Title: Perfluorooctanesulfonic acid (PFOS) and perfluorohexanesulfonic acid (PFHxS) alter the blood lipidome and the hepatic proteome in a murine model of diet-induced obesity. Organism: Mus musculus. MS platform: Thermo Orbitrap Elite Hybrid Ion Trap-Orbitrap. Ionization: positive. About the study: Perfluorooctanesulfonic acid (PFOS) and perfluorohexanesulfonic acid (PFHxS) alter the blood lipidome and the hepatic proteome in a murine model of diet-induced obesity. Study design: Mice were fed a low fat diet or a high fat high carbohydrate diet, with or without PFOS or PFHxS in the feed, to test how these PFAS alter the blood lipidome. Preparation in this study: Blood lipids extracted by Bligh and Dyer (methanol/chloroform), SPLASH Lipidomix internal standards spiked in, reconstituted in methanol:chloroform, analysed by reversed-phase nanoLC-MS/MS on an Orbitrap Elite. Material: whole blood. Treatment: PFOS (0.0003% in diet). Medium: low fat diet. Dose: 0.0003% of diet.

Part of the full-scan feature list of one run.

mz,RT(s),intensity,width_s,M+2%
509.312,1518,1.3e4,18,-
503.276,1518,1.0e4,18,-
701.324,1518,7.5e3,18,-
407.907,1518,7.0e3,27,-
415.234,1518,5.8e3,23,-
638.316,1518,5.6e3,18,-
427.883,1518,5.4e3,23,-
641.326,1518,5.1e3,27,-
426.585,1518,4.5e3,27,-
1089.624,1518,3.7e3,68,-
420.910,1518,3.5e3,32,-
1046.602,1518,2.9e3,68,-
1062.625,1518,2.1e3,45,-
429.889,1523,1.7e4,23,-
422.562,1523,6.6e3,27,-
428.237,1523,5.3e3,18,-
609.310,1523,2.7e3,63,-
413.582,1523,2.5e3,27,-
602.352,1523,2.5e3,36,-
651.335,1528,2.4e4,32,-
659.848,1528,1.8e4,36,-
668.361,1528,1.7e4,32,-
670.839,1528,1.7e4,32,-
679.351,1528,1.2e4,36,-
681.829,1528,8.8e3,32,-
684.307,1528,7.7e3,32,-
662.326,1528,6.6e3,36,-
676.874,1528,5.7e3,32,-
673.317,1528,4.7e3,41,-
653.292,1528,3.9e3,32,-
678.821,1528,3.9e3,32,-
681.298,1528,2.2e3,41,-
442.559,1532,8.7e3,18,-
661.879,1532,4.3e3,41,-
672.872,1532,3.1e3,31,-
661.804,1532,3.0e3,18,-
664.282,1532,2.5e3,23,-
625.275,1532,2.3e3,32,-
1133.651,1532,2.1e3,36,-
670.393,1532,1.6e3,27,-
652.343,1537,3.5e4,22,-
422.582,1537,2.9e4,18,-
444.564,1537,2.5e4,22,-
429.910,1537,1.4e4,22,-
514.299,1537,1.2e4,23,-
435.585,1537,1.1e4,22,-
428.258,1537,9.5e3,22,-
442.913,1537,7.6e3,22,-
437.572,1537,6.2e3,36,-
441.261,1537,6.1e3,22,-
723.337,1537,5.3e3,18,-
433.933,1537,4.1e3,36,-
620.322,1537,3.1e3,27,-
663.339,1537,3.0e3,27,-
430.914,1537,2.5e3,118,-
437.906,1537,2.4e3,27,-
448.228,1537,2.0e3,18,-
629.337,1537,1.9e3,18,-
522.812,1541,1.3e4,23,-
533.803,1541,7.7e3,13,-
536.280,1541,7.1e3,23,-
673.348,1546,2.2e4,27,-
681.861,1546,1.7e4,32,-
692.851,1546,1.2e4,32,-
690.374,1546,1.2e4,36,-
701.365,1546,7.9e3,45,-
684.338,1546,6.4e3,36,-
698.887,1546,5.3e3,32,-
703.842,1546,5.2e3,32,-
706.320,1546,4.3e3,41,-
695.330,1546,3.2e3,45,-
683.893,1546,3.2e3,36,-
459.240,1550,4.5e4,18,-
442.933,1550,3.4e4,18,-
444.585,1550,3.2e4,18,-
450.261,1550,2.3e4,18,-
674.356,1550,2.2e4,23,-
451.913,1550,2.1e4,18,-
457.588,1550,1.4e4,23,-
455.936,1550,1.4e4,18,-
448.609,1550,9.3e3,32,-
457.234,1550,8.1e3,23,-
454.284,1550,5.7e3,23,-
478.544,1550,4.1e3,45,-
745.351,1550,3.5e3,32,-
449.907,1550,3.4e3,32,-
371.227,1550,2.5e3,41,-
642.334,1550,2.3e3,23,-
544.825,1555,7.8e3,18,-
536.312,1555,7.5e3,18,-
683.818,1555,4.6e3,27,-
675.305,1555,4.5e3,27,-
686.295,1555,3.9e3,18,-
672.828,1555,3.2e3,23,-
647.287,1555,3.2e3,41,-
666.792,1555,3.1e3,36,-
664.817,1555,1.9e3,18,-
695.361,1559,1.5e4,36,-
703.874,1559,1.2e4,32,-
558.294,1559,4.5e3,27,-
